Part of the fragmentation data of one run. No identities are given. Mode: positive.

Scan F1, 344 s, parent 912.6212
# ++++ [50-100%]
854.5635
# +++ [15-50%]
718.5320; 912.6098
# ++ [4-15%]
184.0732
# + [0-4%]
635.5350; 778.5338

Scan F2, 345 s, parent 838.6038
# ++++ [50-100%]
780.5515
# +++ [15-50%]
838.6055
# ++ [4-15%]
184.0732

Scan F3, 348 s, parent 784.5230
# ++++ [50-100%]
184.0737; 219.1755
# +++ [15-50%]
185.0774; 186.0780; 766.5349
# ++ [4-15%]
187.0788; 542.4908; 625.5165; 666.4801; 782.0486

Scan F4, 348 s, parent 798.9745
# ++++ [50-100%]
184.0726; 781.5510; 782.5399
# +++ [15-50%]
740.5507; 757.5593; 769.0305; 780.5208; 780.5646

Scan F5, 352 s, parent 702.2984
# ++++ [50-100%]
184.0743
# +++ [15-50%]
281.0515; 355.0699; 445.1236; 667.1791; 685.1832
# ++ [4-15%]
125.0060; 429.0657; 429.0920; 445.1028

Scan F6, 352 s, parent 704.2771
# ++++ [50-100%]
184.0739
# ++ [4-15%]
125.0007; 185.0767
# + [0-4%]
86.0984; 686.5630

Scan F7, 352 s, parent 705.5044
# ++++ [50-100%]
184.0743
# +++ [15-50%]
185.0773; 186.0784
# ++ [4-15%]
687.5655
# + [0-4%]
125.0005; 703.3176

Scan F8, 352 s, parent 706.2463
# ++++ [50-100%]
184.0742
# +++ [15-50%]
185.0766
# ++ [4-15%]
186.0781
# + [0-4%]
86.0985; 125.0004

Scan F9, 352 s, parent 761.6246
# ++++ [50-100%]
703.5735
# +++ [15-50%]
184.0742
# ++ [4-15%]
761.6230

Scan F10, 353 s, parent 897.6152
# ++++ [50-100%]
703.5724
# +++ [15-50%]
184.0732

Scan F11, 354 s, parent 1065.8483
# ++++ [50-100%]
703.5694; 725.5550
# +++ [15-50%]
1065.8433
# ++ [4-15%]
184.0730; 542.4903; 666.4583; 666.4830; 704.5948
# + [0-4%]
782.5608

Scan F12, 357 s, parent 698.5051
# ++++ [50-100%]
413.3246; 547.3996; 681.4676; 698.5013
# +++ [15-50%]
119.0869; 264.2719; 529.3873
# ++ [4-15%]
252.2685; 267.2635; 267.2760; 518.4986; 536.5123; 638.1357; 638.1589

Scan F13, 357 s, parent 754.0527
# ++++ [50-100%]
184.0729; 703.5771; 725.5478
# +++ [15-50%]
542.4868; 666.4772; 706.5436; 707.5353; 708.5406; 751.5842
# ++ [4-15%]
621.4858; 744.5281; 745.4680; 745.5345; 754.0581

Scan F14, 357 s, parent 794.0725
# ++++ [50-100%]
184.0731; 782.5643; 783.5694
# ++ [4-15%]
621.4910; 622.4810; 622.5038; 745.4658; 745.4931; 746.4740
# + [0-4%]
185.0720; 621.4675; 725.5648; 778.5259; 780.5414

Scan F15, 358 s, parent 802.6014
# ++++ [50-100%]
744.5507
# ++ [4-15%]
184.0735; 219.1741
# + [0-4%]
220.1780; 619.4691

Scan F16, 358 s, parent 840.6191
# ++++ [50-100%]
782.5663
# +++ [15-50%]
840.6202
# ++ [4-15%]
184.0737

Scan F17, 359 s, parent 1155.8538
# ++++ [50-100%]
751.5724; 752.5753; 804.5494
# +++ [15-50%]
692.5221; 729.5846; 782.5709
# ++ [4-15%]
725.5531; 726.5592; 751.6084; 753.5807; 756.5526; 778.5470; 805.5499; 828.5350

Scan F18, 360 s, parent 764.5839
# ++++ [50-100%]
623.5012
# +++ [15-50%]
184.0735; 706.5341
# ++ [4-15%]
337.2736; 729.5893

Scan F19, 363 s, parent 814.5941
# ++++ [50-100%]
756.5499
# +++ [15-50%]
184.0738; 754.5320; 806.5701
# ++ [4-15%]
673.5198
# + [0-4%]
550.3198

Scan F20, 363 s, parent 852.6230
# ++++ [50-100%]
794.5638
# +++ [15-50%]
852.6115
# ++ [4-15%]
184.0739
# + [0-4%]
807.5732

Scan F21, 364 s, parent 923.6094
# ++++ [50-100%]
729.5828
# +++ [15-50%]
184.0721; 806.5604
# ++ [4-15%]
551.3428; 783.5667; 807.5837; 808.5745; 826.5510
# + [0-4%]
550.3483; 826.5133; 845.5104

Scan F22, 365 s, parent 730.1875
# ++++ [50-100%]
184.0732
# + [0-4%]
86.0977; 124.9998; 185.0773

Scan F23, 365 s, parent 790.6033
# ++++ [50-100%]
732.5522
# +++ [15-50%]
184.0740; 369.3518; 790.5938
# ++ [4-15%]
404.3888
# + [0-4%]
649.5217

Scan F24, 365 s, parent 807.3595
# ++++ [50-100%]
184.0737
# +++ [15-50%]
185.0766
# ++ [4-15%]
125.0003; 804.9738
# + [0-4%]
86.0980

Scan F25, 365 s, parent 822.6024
# ++++ [50-100%]
764.5553; 822.5945
# +++ [15-50%]
184.0733
# ++ [4-15%]
807.5704
# + [0-4%]
478.3363; 806.5553; 807.5484; 816.5469

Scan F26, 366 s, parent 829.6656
# ++++ [50-100%]
646.4855; 770.4774
# ++ [4-15%]
146.9818; 624.5037; 645.4823; 769.4749; 771.5722
# + [0-4%]
184.0735

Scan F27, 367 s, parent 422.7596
# ++++ [50-100%]
367.1968
# +++ [15-50%]
422.7659
# ++ [4-15%]
86.1015; 133.0368; 163.0154
# + [0-4%]
57.0770; 283.2593; 419.2604

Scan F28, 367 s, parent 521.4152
# ++++ [50-100%]
433.3384; 465.3625
# +++ [15-50%]
181.0501; 195.0369; 213.0741; 415.3309; 445.3639; 521.4227
# ++ [4-15%]
153.0515; 163.0429; 165.0538; 445.3532
# + [0-4%]
429.3668; 465.3419

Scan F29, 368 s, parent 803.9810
# ++++ [50-100%]
184.0737; 782.5660; 783.5710
# +++ [15-50%]
784.5679
# ++ [4-15%]
185.0746; 603.5361
# + [0-4%]
186.0798; 719.5165; 782.6121

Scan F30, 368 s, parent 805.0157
# ++++ [50-100%]
621.4833; 745.4747
# +++ [15-50%]
184.0730; 780.5584
# ++ [4-15%]
146.9817; 185.0757; 599.4917; 622.4781; 769.4683; 781.5485; 782.5649; 783.5623; 784.5645; 785.5897

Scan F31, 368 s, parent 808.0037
# ++++ [50-100%]
184.0738
# +++ [15-50%]
185.0768
# ++ [4-15%]
125.0005; 804.9735
# + [0-4%]
86.0981

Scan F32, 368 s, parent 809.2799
# ++++ [50-100%]
184.0740
# +++ [15-50%]
185.0773
# ++ [4-15%]
186.0779; 794.5659; 806.5692
# + [0-4%]
125.0012; 807.5731

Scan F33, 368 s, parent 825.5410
# ++++ [50-100%]
825.5425
# +++ [15-50%]
767.5758
# ++ [4-15%]
184.0729; 478.3318; 550.3324; 697.4288; 806.5610
# + [0-4%]
569.2919; 623.5075; 661.4154; 712.2543; 766.5245; 766.5507; 766.5838

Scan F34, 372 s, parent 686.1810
# ++++ [50-100%]
355.0700; 371.1023; 686.1800
# +++ [15-50%]
223.0624; 266.9998; 281.0503; 297.0831; 429.0872
# ++ [4-15%]
207.0316; 225.0448; 268.9760; 299.0598; 341.0149; 373.0788

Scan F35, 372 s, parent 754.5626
# ++++ [50-100%]
754.5736
# +++ [15-50%]
184.0717; 565.5171
# ++ [4-15%]
264.2746; 733.5535
# + [0-4%]
313.2669; 732.5327

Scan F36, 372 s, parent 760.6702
# ++++ [50-100%]
184.0735; 185.0765
# +++ [15-50%]
186.0782
# ++ [4-15%]
125.0003; 758.1315
# + [0-4%]
86.0980; 497.3434

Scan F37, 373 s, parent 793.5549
# ++++ [50-100%]
184.0730
# +++ [15-50%]
782.5635; 783.5714
# ++ [4-15%]
185.0757; 604.5295; 621.4830; 745.4783; 759.5688; 784.5629; 785.5751
# + [0-4%]
758.5688; 760.5621; 781.5518; 791.0260

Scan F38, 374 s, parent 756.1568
# ++++ [50-100%]
184.0747
# ++ [4-15%]
185.0788

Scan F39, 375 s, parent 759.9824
# ++++ [50-100%]
184.0737
# +++ [15-50%]
185.0760
# ++ [4-15%]
86.0985; 125.0005; 184.9627; 757.1365
# + [0-4%]
184.8506; 184.8658; 496.3390; 497.3414; 576.5037

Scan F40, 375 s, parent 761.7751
# ++++ [50-100%]
184.0739; 185.0768
# +++ [15-50%]
186.0783
# ++ [4-15%]
187.0808; 759.1198
# + [0-4%]
124.9999

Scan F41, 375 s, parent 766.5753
# ++++ [50-100%]
758.5679; 766.5682
# +++ [15-50%]
184.0735; 625.5076
# + [0-4%]
624.5045

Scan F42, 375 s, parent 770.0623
# ++++ [50-100%]
758.5667; 759.5693
# +++ [15-50%]
184.0734; 597.4831; 721.4749
# ++ [4-15%]
598.4840; 722.4774; 770.0560
# + [0-4%]
185.0764; 502.3294; 575.5026; 576.5047; 760.5694; 761.5894

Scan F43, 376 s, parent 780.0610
# ++++ [50-100%]
758.5659; 759.5695
# +++ [15-50%]
184.0728; 760.5715
# ++ [4-15%]
185.0757; 597.4840; 721.4738
# + [0-4%]
575.5024

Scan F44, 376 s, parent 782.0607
# ++++ [50-100%]
184.0732
# ++ [4-15%]
598.4857; 722.4785; 780.5482
# + [0-4%]
125.0002; 758.5679; 759.5659; 780.0467

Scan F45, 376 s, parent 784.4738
# ++++ [50-100%]
184.0736
# +++ [15-50%]
185.0763
# ++ [4-15%]
186.0780; 782.0580
# + [0-4%]
125.0002

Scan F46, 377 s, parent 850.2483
# ++++ [50-100%]
355.0702; 850.2482
# +++ [15-50%]
341.0181; 371.1012; 429.0885; 445.1191; 815.2101
# ++ [4-15%]
223.0637; 266.9990; 281.0511; 297.0825; 503.1075; 519.1398
# + [0-4%]
577.1234

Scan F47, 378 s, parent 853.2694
# ++++ [50-100%]
355.0692; 356.0706; 357.0677; 371.1005; 372.1000; 373.0999; 818.2079
# +++ [15-50%]
358.0698; 374.1012; 430.0891; 431.0868; 446.1192; 447.1187; 448.1181

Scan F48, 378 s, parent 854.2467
# ++++ [50-100%]
854.2467
# +++ [15-50%]
357.0681; 819.2123
# ++ [4-15%]
355.0682; 356.0717; 358.0664; 359.0678; 371.1024; 372.1008; 373.0971; 374.0979; 431.0867; 447.1146; 448.1180

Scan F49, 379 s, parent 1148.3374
# ++++ [50-100%]
758.5655; 780.5516
# +++ [15-50%]
746.5701
# ++ [4-15%]
184.0737; 693.5573; 721.4772; 759.5629; 760.5853; 781.5368; 784.5759; 785.5864; 808.5638; 1148.3481
# + [0-4%]
717.6007

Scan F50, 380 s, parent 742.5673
# ++++ [50-100%]
742.5627
# +++ [15-50%]
184.0739; 601.5115
# ++ [4-15%]
600.5019
# + [0-4%]
313.2743; 314.2771; 315.2742; 599.4926; 599.5231

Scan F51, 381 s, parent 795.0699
# ++++ [50-100%]
784.5802; 785.5845; 786.5855; 787.5920
# +++ [15-50%]
184.0733
# ++ [4-15%]
185.0765; 758.5679; 759.5677; 780.5510; 781.5507; 782.5627; 788.5885
# + [0-4%]
186.0774; 747.4871

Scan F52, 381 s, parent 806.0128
# ++++ [50-100%]
184.0738; 784.5826; 785.5847
# +++ [15-50%]
747.5682; 786.5839
# ++ [4-15%]
185.0772
# + [0-4%]
623.4998; 747.4976

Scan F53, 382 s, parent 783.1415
# ++++ [50-100%]
184.0740
# ++ [4-15%]
758.5679; 759.5710; 780.5483; 781.5543
# + [0-4%]
125.0010; 185.0767; 748.4937

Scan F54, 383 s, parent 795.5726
# ++++ [50-100%]
784.5815
# +++ [15-50%]
184.0739; 747.4918; 795.5779
# ++ [4-15%]
623.4992; 785.5880; 786.5878; 787.5933
# + [0-4%]
601.5178; 788.5901

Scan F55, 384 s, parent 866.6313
# ++++ [50-100%]
808.5831
# +++ [15-50%]
866.6329
# ++ [4-15%]
184.0740

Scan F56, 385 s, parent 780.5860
# ++++ [50-100%]
780.5767
# +++ [15-50%]
184.0731; 758.5682; 759.5709
# + [0-4%]
185.0746; 575.5198; 597.4837; 625.5360; 721.4619; 721.4924; 760.5828; 771.1483

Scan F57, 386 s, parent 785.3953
# ++++ [50-100%]
184.0737
# +++ [15-50%]
185.0767
# ++ [4-15%]
125.0004; 783.0658
# + [0-4%]
86.0981

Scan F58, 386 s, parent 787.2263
# ++++ [50-100%]
184.0738
# +++ [15-50%]
185.0763; 772.5822; 784.5840
# ++ [4-15%]
125.0005; 186.0775
# + [0-4%]
86.0977; 784.0640; 785.5909

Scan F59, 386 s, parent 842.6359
# ++++ [50-100%]
784.5828
# ++ [4-15%]
184.0737; 842.6355

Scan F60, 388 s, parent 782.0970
# ++++ [50-100%]
184.0729
# +++ [15-50%]
772.5850
# ++ [4-15%]
185.0731; 732.6005; 753.6108; 754.5898; 755.5942; 759.5790; 760.5897; 764.5537; 773.5813; 774.6151
# + [0-4%]
753.5904; 772.4884

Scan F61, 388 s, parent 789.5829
# ++++ [50-100%]
731.6032
# +++ [15-50%]
184.0732; 730.4858; 784.5858
# ++ [4-15%]
185.0759; 186.0780; 606.4880; 729.4844; 772.5789; 772.6057
# + [0-4%]
187.0801; 604.5377; 623.4974; 735.4863

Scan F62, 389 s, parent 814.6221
# ++++ [50-100%]
184.0729; 755.4954; 758.5656
# +++ [15-50%]
631.5117; 754.5859
# ++ [4-15%]
185.0752; 629.5433; 756.5919; 784.5806; 785.5823; 786.5933; 796.5941; 810.5889
# + [0-4%]
753.0735

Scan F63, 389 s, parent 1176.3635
# ++++ [50-100%]
784.5797
# +++ [15-50%]
766.5696; 767.5739; 785.5843
# ++ [4-15%]
184.0722; 768.5812; 786.5866; 808.5825; 809.5934; 1176.3485
# + [0-4%]
734.5663; 742.5775; 772.5798; 810.5864

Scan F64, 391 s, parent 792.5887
# ++++ [50-100%]
792.5861
# +++ [15-50%]
184.0740; 734.5660
# + [0-4%]
651.5303; 790.0400

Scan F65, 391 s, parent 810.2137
# ++++ [50-100%]
184.0739
# ++ [4-15%]
185.0762
# + [0-4%]
125.0004; 807.9987

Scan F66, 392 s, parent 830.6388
# ++++ [50-100%]
772.5811
# ++ [4-15%]
184.0737; 647.4975; 771.4861; 830.6290

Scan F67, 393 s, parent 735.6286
# ++++ [50-100%]
184.0733
# +++ [15-50%]
185.0763
# ++ [4-15%]
124.9999; 733.2089

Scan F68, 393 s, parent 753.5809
# ++++ [50-100%]
753.5828
# +++ [15-50%]
570.5187; 694.5092
# + [0-4%]
184.0724; 581.5385; 734.5550; 742.5743

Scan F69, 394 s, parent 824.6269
# ++++ [50-100%]
766.5710
# +++ [15-50%]
184.0731

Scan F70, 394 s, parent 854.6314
# ++++ [50-100%]
796.5802
# +++ [15-50%]
854.6326
# ++ [4-15%]
184.0730

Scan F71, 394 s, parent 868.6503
# ++++ [50-100%]
810.5948
# +++ [15-50%]
868.6461
# ++ [4-15%]
184.0732

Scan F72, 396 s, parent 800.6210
# ++++ [50-100%]
742.5723
# +++ [15-50%]
184.0742
# ++ [4-15%]
185.0778; 760.5831; 768.5904; 772.5837; 773.5848; 790.5728

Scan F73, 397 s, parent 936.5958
# ++++ [50-100%]
742.5743
# +++ [15-50%]
184.0735; 936.5838
# ++ [4-15%]
760.5923; 901.2595
# + [0-4%]
601.5052; 744.5832; 760.5712; 790.5677; 818.6009; 876.6175; 878.5156; 901.2979

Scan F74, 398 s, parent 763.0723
# ++++ [50-100%]
184.0740
# +++ [15-50%]
185.0770
# ++ [4-15%]
125.0005; 186.0783
# + [0-4%]
86.0982; 760.1432

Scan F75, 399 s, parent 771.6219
# ++++ [50-100%]
760.5810
# +++ [15-50%]
184.0733; 723.4918
# ++ [4-15%]
185.0765; 186.0783; 577.5185; 599.4995; 761.5864; 762.5848; 763.5903
# + [0-4%]
504.3430; 764.5938

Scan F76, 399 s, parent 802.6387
# ++++ [50-100%]
744.5856
# +++ [15-50%]
184.0741
# ++ [4-15%]
760.5814

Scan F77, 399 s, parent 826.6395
# ++++ [50-100%]
768.5846
# +++ [15-50%]
184.0732; 826.6317
# ++ [4-15%]
766.5875

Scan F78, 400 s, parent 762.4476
# ++++ [50-100%]
184.0734
# +++ [15-50%]
185.0765
# ++ [4-15%]
125.0005; 186.0779; 760.1338
# + [0-4%]
86.0978

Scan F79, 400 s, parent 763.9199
# ++++ [50-100%]
184.0735
# +++ [15-50%]
185.0765; 186.0778
# ++ [4-15%]
187.0799; 761.1421
# + [0-4%]
124.9995

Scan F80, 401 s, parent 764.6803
# ++++ [50-100%]
184.0735; 579.5311
# +++ [15-50%]
185.0764; 186.0779
# ++ [4-15%]
187.0810; 762.1344
# + [0-4%]
760.5839

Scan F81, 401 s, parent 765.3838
# ++++ [50-100%]
580.5349
# +++ [15-50%]
184.0728; 185.0766; 186.0779; 579.5282
# ++ [4-15%]
187.0816; 188.0812
# + [0-4%]
125.0008; 327.2834; 760.5893; 761.5825; 762.5904; 763.6093

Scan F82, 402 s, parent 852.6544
# ++++ [50-100%]
794.6018
# ++ [4-15%]
184.0732; 852.6514

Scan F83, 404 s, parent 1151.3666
# ++++ [50-100%]
760.5844; 782.5695
# +++ [15-50%]
184.0715; 733.6331; 782.5444; 1151.3535
# ++ [4-15%]
734.6356; 761.5966; 780.5969; 783.5699; 783.6437; 786.5986; 808.5933; 809.6063

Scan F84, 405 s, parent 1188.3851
# ++++ [50-100%]
760.5807; 782.5620; 786.5910; 794.6046; 795.6023
# +++ [15-50%]
184.0721; 761.5886; 768.5803; 769.5861; 770.6047; 787.6005; 808.5839; 834.5977; 856.5874

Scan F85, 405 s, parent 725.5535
# ++++ [50-100%]
361.2733; 362.2766; 364.2615; 584.5096
# +++ [15-50%]
365.2641
# ++ [4-15%]
203.1795; 266.2836; 269.2256; 279.2662; 484.2803; 485.2831; 583.5096; 707.5048
# + [0-4%]
280.2714

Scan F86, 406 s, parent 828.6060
# ++++ [50-100%]
770.6002; 828.6073
# +++ [15-50%]
184.0734
# + [0-4%]
786.5941; 811.6085

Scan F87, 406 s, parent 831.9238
# ++++ [50-100%]
184.0730; 810.5962; 811.5984
# ++ [4-15%]
185.0772; 773.6085; 812.6067
# + [0-4%]
773.5775; 786.6021

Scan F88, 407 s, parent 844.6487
# ++++ [50-100%]
786.5977
# +++ [15-50%]
844.6461
# ++ [4-15%]
184.0735

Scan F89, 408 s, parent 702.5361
# ++++ [50-100%]
561.5198; 702.5390
# ++ [4-15%]
337.2712; 338.2780; 339.2777; 364.2534; 365.2690
# + [0-4%]
306.2741; 366.2687; 371.1035

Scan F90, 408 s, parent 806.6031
# ++++ [50-100%]
786.5963; 806.5981
# +++ [15-50%]
184.0735
# + [0-4%]
502.3275; 506.3532; 748.5705; 784.0661

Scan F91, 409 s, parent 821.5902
# ++++ [50-100%]
184.0735; 810.5993
# ++ [4-15%]
185.0763; 649.5157; 773.5084; 811.5987; 812.6021; 813.6110; 814.6115
# + [0-4%]
809.5758

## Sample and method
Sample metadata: run type: pooled QC; method: positive ion mode
Data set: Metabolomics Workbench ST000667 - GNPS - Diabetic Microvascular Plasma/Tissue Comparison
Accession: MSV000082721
